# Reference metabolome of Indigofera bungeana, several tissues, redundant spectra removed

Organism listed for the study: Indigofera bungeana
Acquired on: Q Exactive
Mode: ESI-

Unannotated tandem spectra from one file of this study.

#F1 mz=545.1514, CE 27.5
strong (>30%): 135.0289 247.0607 399.1292 75.0074
medium (5-30%): 237.0764 219.0657 59.0125 209.0814 235.0607 89.0232 221.0816 249.0773 71.0125 409.1139
weak (<5%): 261.0759 72.9918 125.0598 265.0720 113.0234 165.0914

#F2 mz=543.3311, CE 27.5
strong (>30%): 307.1915 289.1810 59.0125 253.0925
medium (5-30%): 71.0126 209.1175 113.0234 89.0232 245.1905 237.1131 101.0234 85.0281 293.2115 308.1953 290.1847 191.1431 163.1118 185.1176 295.0242 75.0074 87.0076 183.1381

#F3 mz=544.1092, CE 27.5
strong (>30%): 299.0196 544.1100 339.0382 96.9590 340.0458 151.0027 271.0249
medium (5-30%): 300.0269 301.0353 178.9978 255.0299 322.0352 295.0237 272.0321 243.0296 504.0897 294.0414 107.0127 477.1041 313.0338 310.0348 199.0394

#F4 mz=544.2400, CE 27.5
strong (>30%): 61.9870 59.0125
medium (5-30%): 309.2075 89.0231 71.0126 60.0158 253.0927 61.0167 113.0231
weak (<5%): 101.0233 85.0284 119.0338

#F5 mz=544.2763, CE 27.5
strong (>30%): 59.0125 89.0232 71.0126
medium (5-30%): 101.0232 119.0339 484.2552 113.0234 85.0282 179.0553 125.0232 72.9921
weak (<5%): 304.1916 322.2023 161.0446

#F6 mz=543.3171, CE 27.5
strong (>30%): 543.3175 59.0125
medium (5-30%): 71.0126 85.0283 101.0232 457.3170 113.0233 73.0282 83.0126 501.3065
weak (<5%): 161.0443 99.0075

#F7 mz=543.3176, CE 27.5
strong (>30%): 59.0125
medium (5-30%): 89.0232 71.0126 119.0339 101.0233 113.0232 483.2968 179.0556 85.0282 161.0447

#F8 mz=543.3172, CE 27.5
strong (>30%): 543.3175 59.0125 71.0125
medium (5-30%): 101.0232 85.0283 73.0282 113.0232 501.3076 83.0126 457.3161 161.0445
weak (<5%): 99.0073 483.2953

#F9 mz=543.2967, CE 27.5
strong (>30%): 59.0125

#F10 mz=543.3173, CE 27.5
strong (>30%): 543.3174 59.0125 71.0125
medium (5-30%): 101.0232 85.0282 113.0232 73.0282 161.0447 83.0125 457.3175
weak (<5%): 89.0231 501.3077 99.0074

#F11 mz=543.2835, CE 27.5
strong (>30%): 59.0125
medium (5-30%): 89.0232 71.0126 119.0340 179.0554 101.0232 113.0234 125.0234

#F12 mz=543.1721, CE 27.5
strong (>30%): 121.0285 543.1717
medium (5-30%): 75.0075 85.0282 113.0234 71.0126 99.0076 59.0125 421.1351 87.0075
weak (<5%): 72.9918

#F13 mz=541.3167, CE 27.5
strong (>30%): 59.0125 319.2282 209.0810
medium (5-30%): 61.9871 541.3219 89.0231 101.0233 71.0124 75.0075 125.0235 165.0913 275.2375 320.2315 113.0232 85.0284 119.0344 505.3409
weak (<5%): 481.2808

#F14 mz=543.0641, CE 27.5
strong (>30%): 178.9980 333.0242 154.9974 151.0029 331.0091 139.0028 349.0125 59.0126 85.0282 287.0199 113.0236 301.0359 72.9920 194.9922 166.9973 209.0080 193.0335 66.0085 109.0281 111.0078 125.0234 153.0188

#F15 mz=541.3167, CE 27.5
strong (>30%): 59.0125 319.2282 209.0810
medium (5-30%): 61.9871 541.3219 89.0231 101.0233 71.0124 75.0075 125.0235 165.0913 275.2375 320.2315 113.0232 85.0284 119.0344 505.3409
weak (<5%): 481.2808

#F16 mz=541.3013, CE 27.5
strong (>30%): 59.0125 319.2278
medium (5-30%): 320.2310 71.0126 113.0234 101.0232
weak (<5%): 89.0231

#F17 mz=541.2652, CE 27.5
strong (>30%): 59.0125
medium (5-30%): 89.0232 71.0125 119.0338 101.0231 113.0233
weak (<5%): 179.0554

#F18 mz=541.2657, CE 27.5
strong (>30%): 541.2652 59.0125 291.1966 319.2277 113.0234
medium (5-30%): 85.0282 71.0125 75.0075 165.1278 99.0076 267.0724 89.0232 87.0076 249.0620 247.2072 72.9918 273.1862 95.0127 175.0244
weak (<5%): 292.1981 101.0233 117.0181

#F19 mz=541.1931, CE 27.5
strong (>30%): 119.0492 163.0392
medium (5-30%): 72.9918 541.1907 439.1244 101.0597 59.0125 125.0235 113.0233 123.0078 335.1505 169.0135 164.0106
weak (<5%): 71.0125 145.0284 124.0157

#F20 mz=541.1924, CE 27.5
strong (>30%): 169.0134 125.0234
medium (5-30%): 541.1920 331.0671 497.2025 195.0659 168.0056 287.0771 59.0125
weak (<5%): 183.1382 124.0158

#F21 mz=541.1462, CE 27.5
strong (>30%): 165.0550 147.0442 59.0126 207.0657
medium (5-30%): 245.0922 347.0033 193.0346 72.9920 74.0232 151.0022 203.0822 293.0313 109.0284 125.0238 139.0027 154.9973 85.0284 95.0126 113.0230 320.2836 302.3730

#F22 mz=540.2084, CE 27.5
strong (>30%): 164.0708 165.0548 147.0442
medium (5-30%): 195.0655 150.0313 327.1086 72.0078 149.0235
weak (<5%): 164.0475

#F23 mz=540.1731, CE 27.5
strong (>30%): 61.9870
medium (5-30%): 169.0133 125.0234 59.0125
weak (<5%): 87.0440

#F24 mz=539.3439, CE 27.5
strong (>30%): 539.3431 59.0125 71.0125 377.2905 89.0232
medium (5-30%): 101.0232 113.0233 85.0282 119.0338 169.0134 125.0234 123.0078 57.0332 151.0028 73.0282 72.9918 271.0242
weak (<5%): 179.0555 300.0264 95.0124 378.2940 301.0341

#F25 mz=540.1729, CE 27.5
strong (>30%): 61.9871
medium (5-30%): 87.0440 125.0235
weak (<5%): 169.0135 59.0125

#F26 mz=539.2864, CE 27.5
strong (>30%): 335.2229
medium (5-30%): 336.2264

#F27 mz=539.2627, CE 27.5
strong (>30%): 539.2626 152.9949 311.2229 78.9578
medium (5-30%): 211.1337 59.0125 197.1177 293.2124 317.2108 199.1329 227.0322
weak (<5%): 312.2266 181.1228 129.0913 61.9870 171.0051 245.0432 99.0805 71.0126 113.0962 169.1228 71.0951

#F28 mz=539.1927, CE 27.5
strong (>30%): 59.0125 125.0234 149.0447 289.0718 267.1236 223.1334 161.0235 137.0234 271.0612
medium (5-30%): 109.0284 135.0443 169.0136 89.0232 203.0709 161.0599 245.0817 123.0077 133.0288 145.0284 151.0393 495.2023 71.0126

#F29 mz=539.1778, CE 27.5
strong (>30%): 121.0285 317.1030 137.0235 195.0657 165.0186 180.0422
medium (5-30%): 269.0457 139.0391 150.0314 165.0548 491.1925 133.0286 59.0126 85.0282 71.0126 163.0395 335.1140 109.0283 75.0077 318.1057 125.0236 135.0443

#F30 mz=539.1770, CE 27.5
strong (>30%): 539.1767 59.0126 387.1663 163.1120
medium (5-30%): 169.0135 125.0234 71.0126 89.0233 211.0243 101.0232 113.0232 267.0721 271.0458 85.0283 388.1684 119.0343 123.0078 75.0075
weak (<5%): 165.0543 479.1553 521.1639 195.0653

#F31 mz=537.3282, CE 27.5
strong (>30%): 231.1598 71.0126 59.0125 537.3281 101.0233 89.0232 161.0447 305.1607 113.0233 85.0283
medium (5-30%): 119.0339 73.0282 375.2752 57.0332 149.0962 167.1069 83.0126 179.0558 125.0232 99.0075 123.0803 169.0134

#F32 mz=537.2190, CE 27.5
strong (>30%): 537.2163 59.0125
medium (5-30%): 113.0234 249.0614 85.0283 71.0126 75.0075 169.0133 227.1285 125.0235 519.2086 99.0077 267.0723 271.0461 123.0076 87.0074 309.0824
weak (<5%): 287.1504 72.9918 211.0248 151.0027 89.0234

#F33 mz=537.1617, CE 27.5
strong (>30%): 153.0184 135.0078
medium (5-30%): 109.0284 91.0177 59.0125 89.0232 71.0126 375.2753
weak (<5%): 65.0383 429.1031

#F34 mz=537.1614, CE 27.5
strong (>30%): 153.0185 89.0232 109.0284 71.0126 59.0126 429.1036 125.0234 108.0206
medium (5-30%): 243.0657 233.0663 137.0236 197.0606 101.0233 293.0877 69.0333 121.0285 97.0283 85.0281 99.0076 113.0234 297.0623 135.0076

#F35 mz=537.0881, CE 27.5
strong (>30%): 88.9868 447.0930 300.0276 301.0349
medium (5-30%): 271.0247 60.9917 255.0294 448.0962 151.0028

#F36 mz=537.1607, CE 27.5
strong (>30%): 209.0814 537.1602 165.0913
medium (5-30%): 125.0235 243.0660 233.0821 59.0125 152.9950 78.9578 197.1178 309.2072 168.0058 123.0078 81.0333 165.0188 169.0132 125.0601 137.0235 166.9976 210.0845 251.0911
weak (<5%): 123.0803

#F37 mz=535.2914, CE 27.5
strong (>30%): 535.2910 175.0393 133.0285 461.2545
medium (5-30%): 134.0365 160.0157 161.0236 193.0500 443.2438 135.0444 105.0334 137.0232 285.2069 179.0345 132.0208 178.0263
weak (<5%): 177.0186 429.2285 462.2588 149.0602 147.0442 520.2667

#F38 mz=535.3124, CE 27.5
strong (>30%): 59.0125 89.0231 71.0125 535.3126 101.0232 119.0339
medium (5-30%): 373.2591 85.0282 113.0234 179.0553 331.0820 151.0031 165.0186 161.0447 72.9918 73.0281 57.0331 87.0076 143.0334
weak (<5%): 125.0236 95.0126 58.0046

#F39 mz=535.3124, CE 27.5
strong (>30%): 59.0125 535.3118 285.0386 71.0125 89.0232 286.0411 101.0232 119.0340 491.1087 287.0454 373.2595 284.0325
medium (5-30%): 85.0282 255.0301 113.0232 257.0357 256.0334 227.0347 179.0557 243.1602 73.0283 83.0125

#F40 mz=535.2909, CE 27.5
strong (>30%): 535.2906 175.0393 133.0286 461.2542 134.0364
medium (5-30%): 160.0157 193.0501 161.0236 135.0443 443.2424 105.0336 137.0236 178.0263 285.2066 179.0344 429.2275 149.0599 177.0184 145.0285 462.2560
weak (<5%): 132.0206 59.0123

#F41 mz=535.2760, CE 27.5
strong (>30%): 59.0125 89.0232 71.0125 119.0339 101.0232
medium (5-30%): 113.0233 535.2757 85.0283 179.0554 161.0445 331.0832 58.0047 95.0125 143.0341
weak (<5%): 72.9918 131.0339

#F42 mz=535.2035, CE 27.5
strong (>30%): 269.1394 59.0125 71.0125
medium (5-30%): 89.0232 491.2133 101.0233 73.0282 209.1177 85.0283 113.0233 57.0333 99.0439 119.0340 373.2590 125.0233 209.0825 270.1430 207.1388 169.0131 210.0853 225.1492 87.0077

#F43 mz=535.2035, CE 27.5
strong (>30%): 269.1394 59.0125 71.0125
medium (5-30%): 89.0232 491.2133 101.0233 73.0282 209.1177 85.0283 113.0233 57.0333 99.0439 119.0340 373.2590 125.0233 209.0825 270.1430 207.1388 169.0131 210.0853 225.1492 87.0077

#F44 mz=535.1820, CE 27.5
strong (>30%): 241.0867 225.0553 59.0125 89.0232 71.0126
medium (5-30%): 293.0879 125.0233 233.0663 85.0283 101.0232 226.0620 113.0234 99.0076 149.0445 75.0074 242.0902 131.0339 535.1768
weak (<5%): 97.0285 73.0282 191.0553 72.9918

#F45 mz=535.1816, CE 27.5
strong (>30%): 89.0232 241.0867 71.0125 59.0125 125.0234 233.0664 225.0551
medium (5-30%): 293.0879 373.1290 226.0627 99.0076 101.0231 149.0446 131.0340 97.0284 73.0281 85.0284 115.0388 198.0679 191.0552 69.0332 137.0234

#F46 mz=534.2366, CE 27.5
strong (>30%): 279.2328 476.2781
medium (5-30%): 78.9577 534.2343 196.0376 280.2363 152.9948 477.2793 140.0108

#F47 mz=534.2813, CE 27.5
strong (>30%): 255.2327 452.2782
medium (5-30%): 78.9578 196.0373 256.2360 453.2820 140.0108

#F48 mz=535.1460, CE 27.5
strong (>30%): 331.0823 165.0185
medium (5-30%): 535.1458 151.0027 301.0355 315.0510 125.0234 332.0855 107.0128 316.0584 124.0157 59.0126 63.0227 137.0235 177.0185
weak (<5%): 83.0126

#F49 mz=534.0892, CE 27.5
strong (>30%): 340.0460 358.0568
medium (5-30%): 300.0267 151.0027 313.0358 177.0185 178.9977 322.0359 317.0302 109.0286 204.0293 271.0242 59.0125 193.0139 193.0349 113.0235 398.0728 149.0237 71.0126 248.0204 72.9919 285.0399

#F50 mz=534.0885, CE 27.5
strong (>30%): 340.0461 358.0569 313.0351
medium (5-30%): 193.0345 193.0135 322.0358 113.0234 151.0028 71.0126 72.9918 300.0271 285.0401 59.0126 153.0185 85.0283 178.9977 162.0190 139.0028 178.0135 125.0235 99.0075 166.9980

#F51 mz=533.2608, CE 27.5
strong (>30%): 533.2604 85.0283 113.0234 75.0075
medium (5-30%): 71.0126 59.0126 87.0077 99.0076 101.0233 57.0333 72.9918
weak (<5%): 83.0127 95.0128 73.0281 125.0234 175.0246 115.0025 289.0720 89.0232 55.0175 387.1443 111.0076

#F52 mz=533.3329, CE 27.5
strong (>30%): 283.2642 533.3331
medium (5-30%): 113.0234 249.0613 75.0074 85.0282 71.0125 59.0125 99.0075 284.2673 87.0074 72.9917
weak (<5%): 89.0231 95.0126

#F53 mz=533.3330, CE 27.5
strong (>30%): 283.2642 533.3331
medium (5-30%): 113.0233 75.0075 249.0612 85.0282 71.0125 59.0125 99.0076 87.0076 284.2681
weak (<5%): 95.0127 72.9918 267.0708

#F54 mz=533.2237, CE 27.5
strong (>30%): 533.2242 59.0125 85.0282 113.0234 75.0074 71.0126
medium (5-30%): 99.0076 177.0547 87.0075 162.0311 101.0231 72.9918 253.0506 73.0283 175.0244 57.0332 89.0232 95.0126
weak (<5%): 83.0127 115.0025 296.0315 161.0446

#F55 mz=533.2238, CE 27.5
strong (>30%): 59.0125 71.0125 101.0233
medium (5-30%): 73.0281 489.2324 113.0232 85.0282 147.0441 89.0232 161.0445 447.2224 83.0125 96.9591 99.0077 149.0446 353.2337 125.0232 533.2234 72.9915 315.1813 78.9578
weak (<5%): 119.0486

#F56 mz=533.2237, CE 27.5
strong (>30%): 533.2238 113.0233 59.0125 85.0282 75.0075
medium (5-30%): 71.0125 99.0077 87.0074 101.0231 57.0332 175.0239 72.9918
weak (<5%): 73.0281 253.0503 95.0125 377.0716 177.0547 89.0233 162.0314 115.0027 429.2137 161.0447

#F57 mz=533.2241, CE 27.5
strong (>30%): 533.2243 59.0125 85.0283 71.0126 113.0233 75.0075
medium (5-30%): 89.0232 99.0076 101.0233 87.0075 57.0333 129.0184 72.9919 73.0282 119.0341 205.0350 175.0243 83.0127
weak (<5%): 111.0078 125.0237 95.0127 96.9589

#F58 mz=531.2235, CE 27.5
strong (>30%): 59.0125

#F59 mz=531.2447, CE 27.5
strong (>30%): 71.0125 89.0232 59.0125 179.0553 221.0662 101.0232 113.0234 161.0446 85.0283 119.0339
medium (5-30%): 263.0775 131.0340 73.0282 87.0075 96.9588 143.0339 95.0127 83.0125 99.0077 72.9918 58.0046
weak (<5%): 129.0181

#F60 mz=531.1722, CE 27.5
strong (>30%): 471.1507 85.0283 267.0722 59.0125 249.0615
medium (5-30%): 113.0234 71.0126 75.0075 162.0679 221.0815 472.1546 99.0076 87.0076 72.9918 89.0232 95.0126 121.0284
weak (<5%): 57.0332

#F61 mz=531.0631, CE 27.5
strong (>30%): 125.0234 169.0133 139.0028 166.9981 111.0077
medium (5-30%): 141.0186 271.0464 185.0085 83.0128 154.9976 95.0127 123.0079 182.9927 127.0026 270.9888 288.9986 329.0515 245.0090 261.0046 191.0344 137.0232 184.0009

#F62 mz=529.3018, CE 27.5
strong (>30%): 279.2330 529.3018 113.0233
medium (5-30%): 249.0613 75.0075 85.0283 71.0126 59.0126 99.0077 280.2361 87.0076 72.9918 95.0127

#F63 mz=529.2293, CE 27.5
strong (>30%): 529.2289 85.0283
medium (5-30%): 113.0234 75.0075 71.0126 59.0125 87.0075 89.0232 101.0233 99.0076 125.0235 57.0333 72.9918
weak (<5%): 169.0139 95.0128 83.0127 73.0282 175.0243 119.0337 55.0176 61.9870 115.0026
